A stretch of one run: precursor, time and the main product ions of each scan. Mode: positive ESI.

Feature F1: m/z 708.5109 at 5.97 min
m/z 495.2654: 999 / 439.2028: 558 / 551.3279: 460 / 607.3904: 431 / 496.2686: 410 / 663.4526: 338 / 383.1402: 301 / 608.3936: 236 / 552.3313: 224 / 664.4562: 209

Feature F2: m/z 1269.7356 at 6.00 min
m/z 607.2916: 999 / 608.2948: 418 / 547.2692: 263 / 548.2722: 85 / 607.1980: 33

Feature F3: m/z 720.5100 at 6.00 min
m/z 495.2662: 999 / 439.2035: 553 / 551.3295: 512 / 607.3947: 429 / 663.4661: 336 / 504.4069: 91 / 383.1441: 83 / 496.2775: 83 / 505.4084: 80 / 133.1027: 79

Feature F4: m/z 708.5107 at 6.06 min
m/z 495.2654: 999 / 439.2029: 647 / 551.3279: 417 / 496.2687: 415 / 607.3906: 389 / 383.1403: 364 / 663.4528: 302 / 440.2062: 243 / 608.3936: 214 / 664.4566: 194

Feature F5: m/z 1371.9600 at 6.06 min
m/z 495.2655: 999 / 663.4530: 747 / 664.4565: 535 / 551.3279: 507 / 439.2029: 505 / 496.2689: 480 / 607.3906: 443 / 608.3938: 301 / 552.3315: 281 / 440.2064: 201

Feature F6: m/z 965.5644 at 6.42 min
m/z 267.1126: 999 / 687.2630: 724 / 295.1076: 676 / 279.1126: 489 / 327.0981: 485 / 688.2686: 317 / 268.1174: 250 / 283.1483: 204 / 251.1211: 200 / 296.1171: 182

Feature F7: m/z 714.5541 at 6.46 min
m/z 262.2529: 999 / 263.2565: 199 / 516.4766: 147 / 121.1028: 77 / 517.4902: 63 / 107.0866: 61 / 534.4990: 61 / 280.2669: 59 / 250.2563: 53 / 81.0710: 38

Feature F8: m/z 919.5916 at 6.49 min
m/z 641.2969: 999 / 581.2784: 829 / 919.5923: 645 / 642.2980: 539 / 609.2703: 379 / 640.2944: 336 / 582.2824: 305 / 610.2863: 192 / 595.2658: 187 / 571.2663: 158

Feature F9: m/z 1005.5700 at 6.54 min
m/z 937.5855: 999 / 938.5867: 776 / 681.3453: 196 / 939.6085: 130 / 659.3748: 116 / 682.3641: 89 / 660.3707: 44

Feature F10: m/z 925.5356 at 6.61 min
m/z 629.2248: 999 / 630.2250: 627 / 647.2316: 229 / 556.2067: 214 / 631.2419: 214 / 597.2104: 201 / 648.2509: 151 / 557.2068: 135 / 528.2120: 59 / 497.1849: 57

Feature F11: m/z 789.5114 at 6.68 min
m/z 789.5113: 999 / 533.2721: 206 / 511.2863: 145 / 534.2762: 80 / 613.4775: 54 / 512.2910: 40 / 614.4951: 23 / 483.3036: 20 / 184.0737: 13 / 95.0867: 10

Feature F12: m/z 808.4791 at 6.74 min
m/z 530.1896: 999 / 531.1933: 337 / 498.1629: 293 / 808.4811: 202 / 470.1677: 99 / 499.1653: 96 / 362.1303: 39 / 335.2632: 38 / 95.0867: 36 / 532.1985: 32

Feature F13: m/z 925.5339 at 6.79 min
m/z 629.2253: 999 / 630.2260: 590 / 647.2341: 270 / 556.1950: 207 / 631.2228: 179 / 597.1992: 173 / 605.2279: 134 / 604.2254: 133 / 648.2535: 126 / 524.1812: 115

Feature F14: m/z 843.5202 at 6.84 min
m/z 775.5323: 999 / 776.5364: 546 / 519.2917: 245 / 497.3104: 133 / 777.5423: 108 / 520.3018: 45 / 775.4007: 32

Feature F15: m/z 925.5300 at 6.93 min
m/z 629.2247: 999 / 630.2255: 546 / 647.2368: 246 / 570.2156: 204 / 556.1957: 202 / 648.2421: 164 / 631.2349: 155 / 597.2100: 151 / 569.2203: 132 / 524.1771: 113

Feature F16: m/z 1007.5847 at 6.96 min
m/z 939.5995: 999 / 940.6074: 524 / 683.3554: 169 / 941.6210: 96 / 659.3681: 56 / 684.3712: 55 / 405.1438: 45 / 629.2347: 42 / 556.2021: 40 / 521.3165: 38

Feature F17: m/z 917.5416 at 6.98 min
m/z 579.2234: 999 / 639.2449: 781 / 580.2274: 422 / 640.2466: 336 / 621.2312: 313 / 561.2152: 247 / 533.2198: 196 / 622.2414: 165 / 638.2491: 149 / 593.2513: 144

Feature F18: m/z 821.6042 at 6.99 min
m/z 821.6080: 999 / 803.6127: 331 / 804.6127: 270 / 365.2129: 86 / 158.1189: 82 / 798.3401: 70 / 433.2751: 65 / 655.5529: 61 / 216.7762: 57 / 215.1431: 53

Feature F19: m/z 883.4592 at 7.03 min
m/z 883.4613: 999 / 605.2365: 619 / 547.2341: 500 / 329.0276: 329 / 607.2534: 312 / 606.2421: 247 / 270.9856: 224 / 323.2010: 103 / 579.2712: 61 / 289.0007: 58

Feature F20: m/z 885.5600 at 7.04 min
m/z 547.2336: 999 / 607.2538: 880 / 548.2358: 455 / 608.2571: 400 / 606.2446: 220 / 519.2410: 140 / 609.2681: 123 / 549.2449: 120 / 580.2754: 87 / 579.2730: 85

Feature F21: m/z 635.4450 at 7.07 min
m/z 635.4419: 999 / 127.0767: 26 / 331.2306: 24 / 173.0177: 23 / 90.9781: 22 / 91.9227: 22

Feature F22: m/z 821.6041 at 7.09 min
m/z 821.6075: 999 / 803.6003: 262 / 804.6129: 208 / 753.4503: 59 / 158.1190: 53 / 805.5973: 44 / 381.2853: 44 / 690.7910: 43 / 497.5695: 36 / 200.0549: 34

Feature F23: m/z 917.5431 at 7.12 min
m/z 579.2236: 999 / 639.2437: 677 / 580.2272: 384 / 640.2463: 273 / 561.2144: 193 / 638.2503: 139 / 621.2468: 120 / 622.2517: 103 / 562.2290: 93 / 593.2493: 88

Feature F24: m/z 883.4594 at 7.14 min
m/z 883.4595: 999 / 605.2362: 743 / 329.0271: 340 / 606.2397: 249 / 270.9854: 188 / 547.2306: 167 / 323.1949: 130 / 607.2496: 118 / 453.3735: 76 / 452.3679: 54

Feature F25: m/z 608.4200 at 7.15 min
m/z 608.4199: 999 / 95.0868: 6

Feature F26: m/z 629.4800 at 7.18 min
m/z 474.3130: 999 / 530.3757: 503 / 586.4377: 490 / 418.2500: 365 / 475.3160: 310 / 587.4437: 197 / 362.1871: 184 / 531.3792: 171 / 165.0909: 106 / 419.2538: 92

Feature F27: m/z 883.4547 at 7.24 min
m/z 883.4607: 999 / 605.2370: 846 / 606.2410: 330 / 329.0282: 320 / 607.2508: 301 / 547.2314: 251 / 323.1956: 183 / 270.9852: 179 / 608.2673: 50 / 548.2537: 42

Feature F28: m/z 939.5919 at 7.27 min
m/z 939.5992: 999 / 629.2238: 676 / 556.1952: 590 / 630.2264: 419 / 557.1969: 299 / 683.3599: 271 / 661.2513: 259 / 631.2222: 154 / 659.3586: 152 / 662.2561: 147

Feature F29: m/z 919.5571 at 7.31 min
m/z 641.2604: 999 / 267.1492: 709 / 642.2640: 467 / 598.2510: 242 / 643.2186: 238 / 623.2596: 183 / 599.2560: 180 / 609.2439: 88 / 581.2513: 78 / 285.1639: 72

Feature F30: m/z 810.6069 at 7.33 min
m/z 810.6063: 999 / 313.2737: 99 / 184.0759: 41 / 500.3287: 19 / 551.5109: 18 / 262.2556: 15 / 229.0042: 15 / 95.0867: 13 / 630.5595: 13 / 413.7406: 11

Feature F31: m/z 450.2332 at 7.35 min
m/z 155.0724: 999 / 433.2069: 956 / 434.2100: 302 / 173.0809: 221 / 111.0457: 144 / 217.1103: 138 / 156.0759: 96 / 389.1855: 88 / 433.1518: 43 / 83.0502: 40

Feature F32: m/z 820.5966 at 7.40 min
m/z 820.5917: 999 / 158.1197: 102 / 753.4540: 47 / 803.5951: 33 / 433.7181: 25 / 328.1442: 25 / 330.7337: 23 / 532.8970: 22 / 255.8925: 22 / 110.0728: 20

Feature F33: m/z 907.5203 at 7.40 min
m/z 569.2026: 999 / 629.2202: 865 / 570.2053: 599 / 628.2158: 593 / 630.2207: 508 / 495.1661: 351 / 496.1693: 310 / 597.1970: 214 / 541.2087: 197 / 571.2052: 178

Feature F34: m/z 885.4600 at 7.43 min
m/z 885.4714: 999 / 607.2521: 791 / 547.2320: 675 / 605.2391: 369 / 608.2577: 324 / 329.0337: 285 / 606.2570: 237 / 548.2469: 197 / 270.9897: 193 / 549.2518: 59

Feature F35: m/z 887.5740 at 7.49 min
m/z 887.5710: 999 / 459.2253: 205 / 609.2740: 202 / 534.2640: 166 / 593.2867: 99 / 608.2647: 98 / 533.2623: 98 / 827.5513: 83 / 460.2305: 81 / 594.2887: 69

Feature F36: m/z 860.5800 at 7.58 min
m/z 792.5959: 999 / 793.5986: 609 / 635.4651: 241 / 794.6021: 132 / 636.4705: 82 / 375.2557: 55

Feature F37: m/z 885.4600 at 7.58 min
m/z 885.4727: 999 / 607.2537: 975 / 547.2347: 628 / 608.2572: 521 / 605.2338: 450 / 329.0269: 355 / 606.2393: 246 / 548.2327: 243 / 270.9868: 236 / 519.2512: 148

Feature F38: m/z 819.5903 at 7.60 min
m/z 819.5908: 999 / 801.5744: 433 / 802.5840: 316 / 295.1309: 194 / 363.1988: 157 / 583.3890: 132 / 463.2921: 119 / 774.6031: 107 / 803.5919: 70 / 377.2119: 47

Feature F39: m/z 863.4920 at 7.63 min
m/z 637.4797: 999 / 638.4837: 504 / 863.4872: 395 / 375.2487: 121 / 583.2603: 107 / 636.4814: 105 / 377.2720: 92 / 794.6202: 87 / 329.0335: 83 / 607.2637: 78

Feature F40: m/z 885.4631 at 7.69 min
m/z 885.4744: 999 / 607.2523: 677 / 547.2332: 412 / 605.2357: 336 / 329.0276: 330 / 608.2601: 285 / 606.2435: 245 / 270.9852: 230 / 548.2488: 129 / 323.2013: 39

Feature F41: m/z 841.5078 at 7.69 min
m/z 615.4954: 999 / 616.4980: 592 / 614.4976: 240 / 353.2725: 181 / 841.5166: 176 / 377.2738: 144 / 613.4900: 68 / 617.5171: 58 / 579.2925: 57 / 81.0711: 41

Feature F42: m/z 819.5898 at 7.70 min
m/z 819.5950: 999 / 801.5769: 368 / 158.1199: 282 / 802.5969: 272 / 592.5028: 178 / 515.3171: 175 / 295.1335: 168 / 753.4565: 108 / 395.2261: 97 / 752.4444: 61

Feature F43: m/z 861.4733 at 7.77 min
m/z 861.4753: 999 / 635.4641: 539 / 583.2512: 368 / 605.2368: 311 / 329.0272: 293 / 636.4675: 233 / 637.4778: 221 / 270.9856: 194 / 375.2505: 145 / 606.2412: 103

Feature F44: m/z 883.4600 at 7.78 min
m/z 883.4606: 999 / 605.2365: 823 / 329.0278: 471 / 606.2408: 240 / 270.9858: 238 / 283.0187: 188 / 184.0730: 153 / 323.1966: 140 / 607.2509: 139 / 226.9548: 113

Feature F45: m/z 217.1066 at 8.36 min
m/z 194.9435: 999 / 217.1061: 942 / 155.0703: 783 / 173.0834: 468 / 111.0457: 367 / 158.0817: 197 / 87.0455: 151 / 129.0562: 133 / 83.0506: 126 / 195.9466: 121

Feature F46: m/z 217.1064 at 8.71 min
m/z 194.9436: 999 / 155.0702: 905 / 217.1060: 864 / 173.0807: 506 / 111.0443: 334 / 158.0811: 279 / 157.0264: 263 / 87.0454: 230 / 101.0599: 185 / 129.0563: 170

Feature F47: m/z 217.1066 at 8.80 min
m/z 217.1061: 999 / 155.0702: 939 / 194.9436: 889 / 173.0809: 521 / 111.0456: 406 / 158.0832: 269 / 87.0445: 232 / 157.0262: 204 / 129.0548: 179 / 101.0612: 155

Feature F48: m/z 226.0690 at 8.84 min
m/z 158.0833: 999 / 90.9772: 331 / 163.9400: 201 / 181.9531: 175 / 203.9407: 145 / 159.0863: 112 / 186.9576: 62 / 160.0982: 54 / 155.9757: 47 / 208.9459: 45

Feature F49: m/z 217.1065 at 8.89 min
m/z 194.9437: 999 / 155.0703: 773 / 217.1061: 732 / 158.0813: 328 / 173.0812: 307 / 111.0445: 259 / 87.0456: 192 / 129.0565: 149 / 157.0282: 147 / 193.9501: 139

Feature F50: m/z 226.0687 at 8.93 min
m/z 158.0812: 999 / 90.9781: 207 / 163.9426: 135 / 159.0867: 127 / 86.0615: 117 / 181.9536: 103 / 203.9413: 87 / 184.9721: 44 / 128.9520: 39 / 220.9081: 33

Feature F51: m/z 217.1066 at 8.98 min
m/z 217.1059: 999 / 194.9436: 942 / 155.0703: 761 / 173.0807: 470 / 158.0834: 413 / 111.0443: 319 / 87.0446: 236 / 101.0612: 173 / 129.0563: 163 / 83.0504: 143

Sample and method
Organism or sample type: Zea mays
MS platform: Q-Exactive
Study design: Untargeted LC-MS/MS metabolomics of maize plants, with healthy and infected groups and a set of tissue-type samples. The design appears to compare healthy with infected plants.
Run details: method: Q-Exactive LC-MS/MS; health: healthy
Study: 3D-Maize I
Accession: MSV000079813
